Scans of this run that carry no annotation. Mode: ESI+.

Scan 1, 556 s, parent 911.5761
[104.0755 14]
[313.2630 9]
[419.2455 5]
[515.2585 20]
[518.3459 7]
[655.3338 21]
[656.3322 10]
[659.3648 62]
[660.3633 22]
[749.5208 10]
[750.5277 5]
[911.5760 999]

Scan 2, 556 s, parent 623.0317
[289.9302 66]
[331.9456 88]
[351.9507 64]
[393.9615 162]
[413.9689 103]
[415.9659 117]
[455.9816 142]
[457.9747 56]
[475.9894 188]
[477.9868 286]
[540.0038 822]
[541.0049 86]
[558.0152 283]
[623.0320 999]

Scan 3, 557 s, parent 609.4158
[84.9937 284]
[144.0764 49]
[177.1421 100]
[195.1538 105]
[239.2194 59]
[257.2305 63]
[297.1935 436]
[298.1969 50]
[353.1633 111]
[355.1793 55]
[356.2726 42]
[606.4074 159]
[607.4072 83]
[609.4123 999]

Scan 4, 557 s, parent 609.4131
[84.9940 300]
[144.0750 92]
[177.1413 98]
[195.1542 135]
[239.2199 63]
[257.2322 56]
[297.1933 527]
[298.1969 61]
[353.1643 166]
[355.1794 97]
[356.2703 50]
[606.4050 314]
[607.4081 162]
[609.4124 999]

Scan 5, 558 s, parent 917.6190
[415.1686 913]
[416.1722 257]
[471.2340 860]
[472.2363 256]
[527.2980 999]
[528.3010 322]
[563.2275 236]
[581.2374 361]
[582.2441 129]
[619.2913 211]
[637.2994 246]
[675.3515 229]
[693.3661 120]
[731.4197 192]

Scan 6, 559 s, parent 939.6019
[415.1664 10]
[424.2189 6]
[472.2346 8]
[527.3076 8]
[528.3089 9]
[605.4006 8]
[606.4089 8]
[627.4402 7]
[774.5551 31]
[775.5590 18]
[879.5963 9]
[936.6050 10]
[937.5928 36]
[939.6024 999]

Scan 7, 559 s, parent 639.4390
[262.2379 337]
[280.2500 99]
[353.1995 999]
[354.2028 236]
[500.4791 512]
[501.4824 78]
[518.4907 506]
[519.4930 55]
[639.4377 434]

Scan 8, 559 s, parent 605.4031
[161.0361 46]
[179.0489 43]
[207.0467 75]
[225.0579 323]
[226.0616 59]
[353.1622 29]
[433.2514 92]
[489.3159 29]
[493.2737 102]
[545.3796 198]
[546.3831 74]
[602.4420 49]
[603.4496 63]
[605.4026 999]

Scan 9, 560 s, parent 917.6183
[415.1685 736]
[471.2318 999]
[472.2385 248]
[510.3883 266]
[527.2979 833]
[528.2978 298]
[563.2253 253]
[581.2379 322]
[625.2211 372]
[731.4144 263]
[774.5531 765]
[775.5547 530]
[914.6124 309]
[915.6202 367]

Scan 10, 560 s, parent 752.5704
[179.1573 182]
[257.2111 812]
[274.2389 481]
[275.2249 337]
[280.2500 999]
[281.2536 231]
[292.2509 175]
[376.3130 301]
[394.3242 234]
[536.4811 186]
[554.4900 702]
[555.4948 297]
[572.5029 390]
[573.5054 163]

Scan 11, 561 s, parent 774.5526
[184.0519 193]
[185.0559 13]
[346.2628 17]
[612.4985 17]
[613.4995 10]
[774.5527 999]

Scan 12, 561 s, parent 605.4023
[161.0366 44]
[179.0484 72]
[207.0456 122]
[225.0582 410]
[226.0599 37]
[433.2523 131]
[434.2556 37]
[493.2732 107]
[494.2752 36]
[545.3793 213]
[546.3865 83]
[602.4379 138]
[603.4429 84]
[605.4020 999]

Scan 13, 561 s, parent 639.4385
[245.2104 47]
[262.2382 546]
[263.2396 45]
[280.2495 224]
[353.1990 264]
[354.2030 78]
[500.4795 999]
[501.4813 140]
[518.4906 899]
[519.4925 111]
[637.4413 42]
[639.4440 109]

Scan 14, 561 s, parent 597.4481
[313.1875 41]
[339.1837 62]
[341.1991 246]
[342.2032 51]
[343.2127 41]
[595.4521 833]
[597.4486 999]

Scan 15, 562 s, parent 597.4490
[313.1846 33]
[339.1824 31]
[341.1991 153]
[342.2035 34]
[595.4521 635]
[597.4487 999]

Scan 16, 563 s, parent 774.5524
[184.0521 999]
[185.0553 58]
[772.6265 42]
[774.5519 367]

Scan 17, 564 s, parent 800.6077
[104.0757 204]
[132.0745 87]
[184.0517 532]
[185.0551 52]
[797.6293 46]
[798.6371 26]
[800.6071 999]

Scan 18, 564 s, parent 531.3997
[109.0720 16]
[119.0565 15]
[121.0726 13]
[133.0751 15]
[171.0931 19]
[205.0647 18]
[226.9287 13]
[276.2548 16]
[291.1855 13]
[365.1626 24]
[513.3569 13]
[528.4105 24]
[529.4127 90]
[531.3995 999]

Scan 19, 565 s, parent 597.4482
[133.0724 21]
[313.1853 41]
[339.1810 102]
[340.1880 37]
[341.1990 149]
[342.2004 45]
[343.1802 31]
[343.2122 45]
[481.3252 54]
[594.4187 131]
[595.4404 453]
[597.4474 999]

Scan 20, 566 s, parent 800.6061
[104.0750 147]
[132.0741 58]
[184.0522 569]
[185.0550 87]
[797.5193 58]
[797.6307 64]
[798.5327 26]
[798.6442 33]
[800.6060 999]

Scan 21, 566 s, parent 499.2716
[109.0339 16]
[109.0684 22]
[113.0724 24]
[123.0884 21]
[137.0329 37]
[146.9802 18]
[181.0275 171]
[184.8657 18]
[226.9345 16]
[246.1597 16]
[301.2700 19]
[497.3427 16]
[497.3936 373]
[499.2714 999]

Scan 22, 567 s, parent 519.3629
[135.0533 9]
[253.0253 22]
[262.2428 15]
[280.2503 18]
[295.1046 20]
[309.0947 30]
[365.1585 19]
[407.2347 194]
[408.2412 57]
[417.2915 10]
[500.4801 47]
[501.4830 21]
[517.3807 179]
[519.3625 999]

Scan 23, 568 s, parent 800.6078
[104.0759 196]
[132.0739 83]
[184.0521 701]
[185.0540 57]
[797.6261 39]
[798.6310 41]
[800.6073 999]

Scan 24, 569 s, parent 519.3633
[237.1286 50]
[407.2336 202]
[408.2389 31]
[500.4766 28]
[517.3828 555]
[519.3632 999]

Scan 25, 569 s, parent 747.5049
[184.0520 530]
[185.0539 32]
[428.3701 34]
[493.2721 66]
[494.2766 23]
[495.2901 186]
[496.2946 39]
[687.4749 24]
[744.5853 34]
[745.4990 25]
[745.5821 26]
[747.5036 999]

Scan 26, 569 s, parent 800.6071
[104.0759 202]
[132.0743 83]
[184.0518 779]
[185.0558 62]
[797.6240 58]
[800.6082 999]

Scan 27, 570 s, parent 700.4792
[256.1187 38]
[274.1319 43]
[302.1270 40]
[320.1381 122]
[528.3242 70]
[588.3546 60]
[589.3567 43]
[639.4470 36]
[640.4566 126]
[641.4622 64]
[697.4777 46]
[698.4860 48]
[698.5318 36]
[700.4776 999]

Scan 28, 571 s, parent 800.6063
[104.0758 224]
[132.0746 72]
[184.0524 839]
[185.0557 63]
[797.6302 65]
[798.6403 51]
[800.6064 999]

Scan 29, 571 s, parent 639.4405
[262.2375 634]
[280.2504 200]
[334.2990 54]
[353.2000 386]
[354.2029 96]
[355.2150 133]
[385.2170 46]
[500.4786 999]
[501.4821 132]
[518.4904 909]
[519.4921 91]
[636.5172 84]
[637.4440 90]
[639.4411 397]

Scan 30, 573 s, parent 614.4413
[84.9944 60]
[147.0924 35]
[297.1935 135]
[325.2033 43]
[355.1773 44]
[357.1959 55]
[359.2126 45]
[390.1819 58]
[502.3097 230]
[503.3121 88]
[611.4280 145]
[612.4354 92]
[612.5193 496]
[614.4401 999]

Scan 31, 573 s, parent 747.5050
[184.0517 127]
[185.0542 9]
[313.2609 25]
[428.3673 14]
[475.3270 9]
[491.2571 62]
[492.2615 19]
[497.3049 159]
[498.3088 49]
[499.3182 8]
[687.4883 9]
[744.5875 9]
[745.5368 7]
[747.5046 999]

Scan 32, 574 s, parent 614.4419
[84.9941 135]
[265.1828 56]
[297.1931 149]
[355.1779 59]
[357.1915 97]
[359.2098 67]
[390.1832 73]
[502.3107 231]
[503.3132 55]
[595.4263 59]
[611.4370 257]
[612.4362 161]
[612.5207 748]
[614.4404 999]

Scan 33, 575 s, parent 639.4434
[262.2384 509]
[280.2491 220]
[323.1872 120]
[353.1991 278]
[354.2059 72]
[355.1784 148]
[500.4785 999]
[501.4857 122]
[518.4911 805]
[519.4911 111]
[579.4367 282]
[580.4385 99]
[637.4420 87]
[639.4506 672]

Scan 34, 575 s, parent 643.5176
[262.2379 621]
[263.2417 173]
[264.2544 160]
[280.2501 323]
[500.4792 992]
[501.4831 432]
[502.4926 195]
[503.4995 63]
[518.4901 999]
[519.4941 384]
[520.5045 230]
[521.5092 59]
[640.4511 63]
[641.4622 107]

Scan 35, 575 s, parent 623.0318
[289.9280 50]
[331.9446 85]
[351.9508 72]
[393.9636 159]
[413.9684 92]
[415.9653 123]
[455.9825 160]
[457.9802 52]
[475.9897 162]
[477.9865 300]
[540.0040 791]
[541.0063 92]
[558.0150 295]
[623.0319 999]

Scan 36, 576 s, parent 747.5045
[184.0522 999]
[185.0532 64]
[196.0770 48]
[428.3683 121]
[491.2571 96]
[497.3051 139]
[498.3116 55]
[579.4352 77]
[744.5277 57]
[744.5909 62]
[745.4897 57]
[745.5355 65]
[745.5767 66]
[747.5047 909]

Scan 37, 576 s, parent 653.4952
[84.9941 24]
[175.0901 17]
[367.2115 20]
[371.2383 36]
[514.4937 17]
[532.5016 24]
[593.4254 37]
[594.4339 16]
[597.4551 20]
[650.4797 20]
[650.5391 30]
[651.4335 19]
[651.5348 33]
[653.4951 999]

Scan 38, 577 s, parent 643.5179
[95.0522 86]
[262.2381 760]
[263.2409 152]
[264.2536 221]
[280.2500 384]
[281.2538 65]
[334.3023 63]
[500.4790 999]
[501.4830 440]
[502.4924 261]
[518.4902 984]
[519.4934 381]
[520.5051 278]
[641.4700 166]

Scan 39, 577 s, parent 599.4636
[169.0784 17]
[173.1110 15]
[291.1802 21]
[341.1970 82]
[342.1998 22]
[343.2187 38]
[596.4387 105]
[597.4453 362]
[599.4636 999]

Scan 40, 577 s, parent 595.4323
[337.1689 131]
[339.1830 154]
[341.1988 181]
[343.2148 69]
[355.1777 45]
[593.4170 999]
[595.4334 958]

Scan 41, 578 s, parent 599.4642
[105.0398 28]
[145.0749 27]
[147.0914 22]
[159.0926 25]
[325.2049 22]
[340.1828 23]
[341.1982 171]
[343.2139 114]
[579.4382 24]
[581.4494 32]
[596.4385 118]
[596.5629 23]
[597.4462 493]
[599.4615 999]

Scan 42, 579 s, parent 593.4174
[123.0516 45]
[157.0806 37]
[161.0734 38]
[163.0869 38]
[185.1099 38]
[337.1674 145]
[339.1844 366]
[340.1893 74]
[341.2025 112]
[355.1798 84]
[590.4069 44]
[590.4553 65]
[591.4404 141]
[593.4160 999]

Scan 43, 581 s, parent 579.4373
[107.0546 70]
[119.0558 70]
[147.0907 50]
[293.1931 156]
[295.1768 77]
[296.1789 92]
[323.1858 74]
[325.2025 237]
[326.2037 121]
[327.2137 71]
[561.4418 49]
[576.4297 999]
[577.4313 806]
[579.4355 819]

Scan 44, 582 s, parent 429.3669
[137.0700 55]
[149.0707 115]
[159.0933 53]
[163.0872 163]
[165.0674 999]
[166.0701 72]
[175.0895 67]
[177.0671 160]
[187.0904 57]
[191.0867 160]
[205.1022 161]
[219.1175 47]
[427.2018 63]
[429.3614 108]

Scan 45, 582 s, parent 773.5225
[184.0517 692]
[284.9977 49]
[299.0519 63]
[355.0612 223]
[356.0603 63]
[359.0184 90]
[371.0944 51]
[429.0826 63]
[497.3044 140]
[498.3089 71]
[517.2761 61]
[518.2789 43]
[771.5609 49]
[773.5208 999]

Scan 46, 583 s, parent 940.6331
[104.0755 91]
[132.0754 46]
[314.0889 111]
[544.3613 809]
[545.3635 226]
[546.3677 56]
[562.3721 230]
[563.3756 100]
[940.6326 999]

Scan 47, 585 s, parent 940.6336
[104.0760 82]
[132.0752 37]
[314.0880 102]
[544.3622 715]
[545.3664 296]
[546.3660 53]
[562.3726 251]
[563.3774 83]
[629.2266 34]
[940.6327 999]

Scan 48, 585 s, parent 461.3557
[90.9425 83]
[119.0569 85]
[144.0463 51]
[184.8669 56]
[206.1343 53]
[281.0375 63]
[299.0507 125]
[325.1987 60]
[457.2778 52]
[461.3563 999]

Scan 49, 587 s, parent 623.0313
[289.9301 76]
[331.9453 112]
[351.9500 70]
[393.9627 188]
[413.9704 83]
[415.9671 110]
[455.9824 112]
[475.9886 170]
[477.9839 262]
[540.0034 767]
[541.0046 87]
[558.0145 238]
[621.4472 95]
[623.0316 999]

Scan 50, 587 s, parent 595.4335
[325.2051 63]
[337.1681 71]
[339.1833 201]
[341.1992 199]
[342.2064 46]
[343.1776 47]
[343.2161 82]
[551.4117 91]
[552.4222 49]
[579.4359 123]
[580.4502 50]
[581.4442 44]
[593.4179 234]
[595.4322 999]

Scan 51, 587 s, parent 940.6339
[104.0764 55]
[132.0743 49]
[314.0904 103]
[544.3621 686]
[545.3654 254]
[546.3724 45]
[562.3705 209]
[563.3723 82]
[629.2324 46]
[940.6355 999]

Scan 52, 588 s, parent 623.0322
[290.9134 48]
[331.9433 73]
[351.9510 57]
[393.9627 160]
[413.9697 76]
[415.9662 110]
[455.9826 122]
[475.9921 140]
[477.9848 323]
[540.0035 785]
[541.0059 106]
[558.0160 213]
[621.4489 292]
[623.0319 999]

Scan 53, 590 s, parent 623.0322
[331.9426 92]
[351.9507 58]
[393.9626 163]
[413.9698 106]
[415.9649 122]
[455.9827 150]
[475.9871 174]
[477.9853 299]
[540.0032 796]
[541.0053 81]
[558.0140 312]
[620.4457 69]
[621.4468 95]
[623.0311 999]

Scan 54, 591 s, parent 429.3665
[137.0679 81]
[149.0699 124]
[163.0872 176]
[165.0678 999]
[166.0712 127]
[167.0475 128]
[175.0880 77]
[177.0680 135]
[191.0850 149]
[205.1021 164]
[219.1187 98]
[367.1849 84]
[427.2025 88]
[429.3674 119]

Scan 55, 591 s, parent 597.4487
[289.1652 43]
[325.2018 46]
[339.1824 92]
[341.1977 190]
[342.2016 48]
[343.2159 54]
[551.4375 30]
[553.4519 44]
[565.4247 33]
[579.4374 91]
[580.4420 96]
[581.4503 38]
[595.4324 333]
[597.4476 999]

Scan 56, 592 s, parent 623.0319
[331.9421 122]
[351.9501 68]
[393.9632 144]
[413.9744 90]
[415.9659 101]
[455.9815 144]
[457.9816 71]
[475.9898 214]
[477.9832 358]
[540.0038 880]
[541.0052 104]
[558.0152 284]
[621.4455 83]
[623.0311 999]

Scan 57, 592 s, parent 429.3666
[145.0746 73]
[149.0707 89]
[159.0916 60]
[163.0883 182]
[165.0673 999]
[177.0686 113]
[191.0849 108]
[205.1036 106]
[219.1197 103]
[367.1770 154]
[368.1826 81]
[427.2034 162]
[427.2942 147]
[429.3666 58]

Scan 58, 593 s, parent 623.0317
[331.9432 93]
[351.9524 64]
[373.9534 52]
[393.9641 169]
[413.9706 98]
[415.9673 89]
[455.9822 125]
[475.9893 209]
[477.9840 276]
[540.0033 811]
[541.0072 76]
[558.0157 240]
[621.4482 48]
[623.0316 999]

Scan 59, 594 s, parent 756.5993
[184.0523 177]
[259.2284 161]
[276.2540 999]
[277.2581 316]
[279.0713 229]
[294.2667 129]
[297.0834 121]
[300.2766 270]
[396.3423 173]
[558.5233 325]
[559.5262 174]
[560.5405 110]
[576.5330 149]
[738.5897 108]

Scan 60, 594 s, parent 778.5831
[184.0520 277]
[185.0530 22]
[309.2065 27]
[325.2033 54]
[347.2438 19]
[355.0563 25]
[383.3601 23]
[581.4489 51]
[601.5216 23]
[639.5353 50]
[775.5312 60]
[775.6568 24]
[776.5545 61]
[778.5828 999]

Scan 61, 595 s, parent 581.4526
[107.0549 181]
[119.0562 102]
[145.0753 120]
[147.0907 106]
[159.0937 180]
[173.1104 139]
[211.1281 141]
[267.1956 471]
[284.2238 140]
[285.2075 174]
[325.2027 751]
[326.2075 168]
[579.4370 156]
[581.4525 999]

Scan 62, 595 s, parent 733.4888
[207.0844 44]
[217.0667 40]
[233.0632 44]
[239.0741 36]
[279.0726 160]
[297.0849 88]
[353.1518 38]
[561.3433 71]
[621.3586 50]
[673.4665 149]
[674.4725 39]
[730.5276 181]
[731.5292 137]
[733.4891 999]

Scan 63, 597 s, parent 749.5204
[184.0513 23]
[239.2198 9]
[313.2627 17]
[325.2011 10]
[493.2739 75]
[494.2776 21]
[497.3056 137]
[498.3088 42]
[499.3123 10]
[581.4503 18]
[746.5950 18]
[747.5847 10]
[749.5196 999]

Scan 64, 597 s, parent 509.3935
[79.0205 15]
[95.0507 26]
[105.0357 15]
[109.0700 14]
[149.1082 26]
[256.2488 92]
[264.2562 21]
[283.2481 108]
[339.1826 24]
[341.2016 44]
[357.3797 15]
[505.3346 13]
[507.2355 14]
[509.3923 999]

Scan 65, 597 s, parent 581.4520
[107.0527 83]
[133.0712 64]
[159.0927 63]
[173.1079 69]
[197.1142 83]
[211.1274 95]
[267.1960 220]
[323.1864 284]
[325.2012 407]
[326.2020 65]
[327.2200 132]
[578.4340 112]
[579.4373 753]
[581.4512 999]

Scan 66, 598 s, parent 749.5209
[184.0513 28]
[243.0683 9]
[309.2307 9]
[313.2641 14]
[314.2688 10]
[493.2755 83]
[494.2763 22]
[497.3057 194]
[498.3099 56]
[499.3159 13]
[581.4500 15]
[746.5971 14]
[747.5479 9]
[749.5206 999]

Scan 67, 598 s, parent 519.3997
[133.0722 8]
[145.0770 10]
[163.0514 12]
[237.1286 106]
[238.1351 15]
[238.2007 10]
[280.2496 11]
[477.3541 26]
[478.3516 11]
[516.3492 9]
[516.4066 12]
[517.3564 21]
[517.3921 16]
[519.3992 999]

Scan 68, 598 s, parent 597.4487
[323.1870 19]
[339.1810 49]
[340.1839 21]
[341.1983 264]
[342.2021 44]
[343.2134 48]
[553.4572 109]
[554.4618 52]
[555.4670 32]
[579.4396 62]
[580.4435 25]
[594.4559 42]
[595.4353 336]
[597.4478 999]

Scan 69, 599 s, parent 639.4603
[262.2378 158]
[323.1866 109]
[325.2036 74]
[383.2106 154]
[385.2252 117]
[500.4792 330]
[518.4910 297]
[579.4345 234]
[580.4440 71]
[581.4533 496]
[582.4524 157]
[636.5212 72]
[637.4463 180]
[639.4598 999]

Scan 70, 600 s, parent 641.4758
[262.2374 50]
[264.2517 48]
[280.2509 40]
[383.2095 48]
[385.2280 34]
[500.4805 76]
[502.4937 70]
[518.4908 99]
[520.5042 65]
[581.4532 143]
[582.4565 58]
[638.5312 34]
[639.4589 154]
[641.4757 999]

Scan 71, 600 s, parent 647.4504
[264.2538 111]
[280.2485 51]
[423.1920 30]
[501.4817 47]
[502.4958 172]
[503.4987 50]
[519.4963 36]
[520.5044 161]
[521.5106 50]
[535.3212 194]
[536.3270 53]
[644.4847 39]
[645.4996 56]
[647.4490 999]

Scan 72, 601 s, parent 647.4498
[213.0580 27]
[264.2558 86]
[280.2494 35]
[423.1953 42]
[502.4946 120]
[503.5001 43]
[520.5068 95]
[521.5099 35]
[535.3220 200]
[536.3267 39]
[537.3315 38]
[644.4941 33]
[645.5041 57]
[647.4500 999]

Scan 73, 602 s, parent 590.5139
[81.0344 206]
[95.0530 197]
[131.0573 176]
[145.0752 182]
[147.0904 190]
[159.0924 170]
[173.1091 197]
[257.2106 636]
[274.2383 530]
[275.2252 223]
[280.2501 999]
[281.2542 209]
[292.2500 210]
[554.4920 338]

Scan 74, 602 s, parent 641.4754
[262.2385 108]
[264.2521 147]
[280.2513 155]
[371.2126 95]
[383.2126 127]
[385.2277 215]
[500.4763 223]
[502.4950 167]
[518.4932 268]
[520.5061 272]
[581.4547 194]
[638.5388 164]
[639.4600 579]
[641.4753 999]

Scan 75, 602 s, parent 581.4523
[107.0539 34]
[133.0736 32]
[147.0931 36]
[157.0773 33]
[159.0935 63]
[197.1137 33]
[267.1945 71]
[323.1896 97]
[325.2035 325]
[326.2057 88]
[327.2166 77]
[578.4287 31]
[579.4358 230]
[581.4531 999]

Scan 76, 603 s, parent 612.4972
[109.0706 24]
[133.0728 13]
[147.0910 12]
[297.1920 12]
[346.2594 14]
[354.1961 12]
[355.1797 19]
[355.2090 21]
[357.1914 18]
[359.2152 21]
[609.4488 63]
[609.6694 15]
[610.4478 36]
[612.4954 999]

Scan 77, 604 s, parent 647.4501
[213.0567 115]
[264.2539 244]
[280.2529 99]
[325.2036 247]
[502.4945 283]
[503.4978 100]
[520.5065 267]
[521.5077 107]
[535.3227 210]
[536.3271 99]
[581.4515 182]
[589.4468 126]
[645.4896 147]
[647.4489 999]

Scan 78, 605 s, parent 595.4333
[309.2035 8]
[310.2164 6]
[337.1667 7]
[339.1847 12]
[341.1982 22]
[592.4241 5]
[593.4232 9]
[595.4330 999]

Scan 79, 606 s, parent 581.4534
[107.0545 152]
[133.0739 55]
[145.0755 42]
[147.0912 43]
[159.0929 70]
[173.1100 43]
[267.1963 73]
[325.2029 999]
[326.2064 221]
[578.4456 63]
[579.4396 61]
[581.4528 582]

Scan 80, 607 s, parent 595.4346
[309.2038 27]
[310.2135 25]
[310.3000 22]
[311.2166 22]
[339.1862 26]
[340.1874 22]
[341.2018 56]
[343.2149 42]
[531.4372 20]
[592.4769 43]
[592.6726 50]
[593.4188 93]
[593.6824 31]
[595.4401 999]

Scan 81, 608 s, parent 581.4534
[107.0550 185]
[133.0740 53]
[145.0759 45]
[147.0907 64]
[159.0925 64]
[173.1100 54]
[211.1295 43]
[267.1962 58]
[325.2028 999]
[326.2068 221]
[578.4463 426]
[579.4414 264]
[581.4520 547]

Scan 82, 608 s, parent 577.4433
[107.0551 25]
[133.0743 12]
[147.0912 10]
[159.0923 16]
[237.1300 14]
[267.1947 11]
[295.1758 106]
[296.1782 16]
[325.2030 181]
[326.2069 12]
[535.3928 23]
[575.4108 16]
[575.4670 20]
[577.4429 999]

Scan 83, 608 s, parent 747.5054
[184.0514 118]
[233.0635 71]
[251.0767 462]
[269.0871 173]
[308.1372 73]
[325.2008 72]
[575.3572 65]
[581.4506 171]
[684.5178 116]
[685.5300 69]
[687.4818 130]
[744.5416 886]
[745.5430 593]
[747.5060 999]

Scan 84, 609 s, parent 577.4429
[107.0546 25]
[147.0909 15]
[159.0922 18]
[173.1118 14]
[237.1291 22]
[295.1762 124]
[296.1781 21]
[323.1875 17]
[325.2032 222]
[326.2063 23]
[535.3972 26]
[575.4084 60]
[575.4628 33]
[577.4437 999]

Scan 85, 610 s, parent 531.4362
[528.4060 59]
[529.4190 759]
[531.4348 999]

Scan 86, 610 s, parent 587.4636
[225.1449 29]
[280.2516 30]
[327.2148 45]
[328.2225 48]
[329.2021 38]
[330.2020 34]
[333.2257 28]
[527.4449 30]
[529.4335 30]
[531.4360 40]
[584.4678 227]
[585.4470 262]
[585.4804 195]
[587.4630 999]

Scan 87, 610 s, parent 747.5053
[184.0513 90]
[233.0654 106]
[251.0761 429]
[269.0891 83]
[576.4942 239]
[577.5013 109]
[581.4526 229]
[582.4537 80]
[632.4175 67]
[684.5197 101]
[688.5054 66]
[744.5418 999]
[745.5435 548]
[747.5051 683]

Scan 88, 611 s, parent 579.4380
[107.0542 41]
[159.0929 16]
[173.1109 18]
[211.1300 21]
[267.1952 33]
[295.1780 16]
[323.1852 48]
[325.2030 234]
[326.2037 40]
[327.2175 43]
[576.4955 51]
[577.4429 164]
[577.4927 38]
[579.4367 999]

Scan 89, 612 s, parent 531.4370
[121.0723 18]
[161.1078 16]
[227.9381 12]
[250.2382 21]
[253.1354 14]
[262.2380 166]
[273.1684 12]
[280.2486 47]
[403.3134 12]
[513.3586 15]
[528.4089 18]
[528.4734 15]
[529.4182 224]
[531.4359 999]

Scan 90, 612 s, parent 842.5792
[272.1498 19]
[300.1516 24]
[318.1601 34]
[346.1537 103]
[347.1651 18]
[364.1671 38]
[670.4313 27]
[730.4490 42]
[782.5610 86]
[783.5704 53]
[784.5729 16]
[839.5940 19]
[839.6489 18]
[842.5794 999]

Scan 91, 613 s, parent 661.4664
[161.0350 33]
[179.0477 39]
[207.0463 71]
[225.0579 307]
[226.0616 44]
[377.1859 46]
[489.3154 112]
[549.3380 96]
[550.3428 30]
[601.4427 180]
[602.4484 75]
[658.5028 149]
[659.5059 74]
[661.4660 999]

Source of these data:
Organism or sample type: Lobophytum sp.
MS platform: maXis
Sample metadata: material: soft coral extract
Title: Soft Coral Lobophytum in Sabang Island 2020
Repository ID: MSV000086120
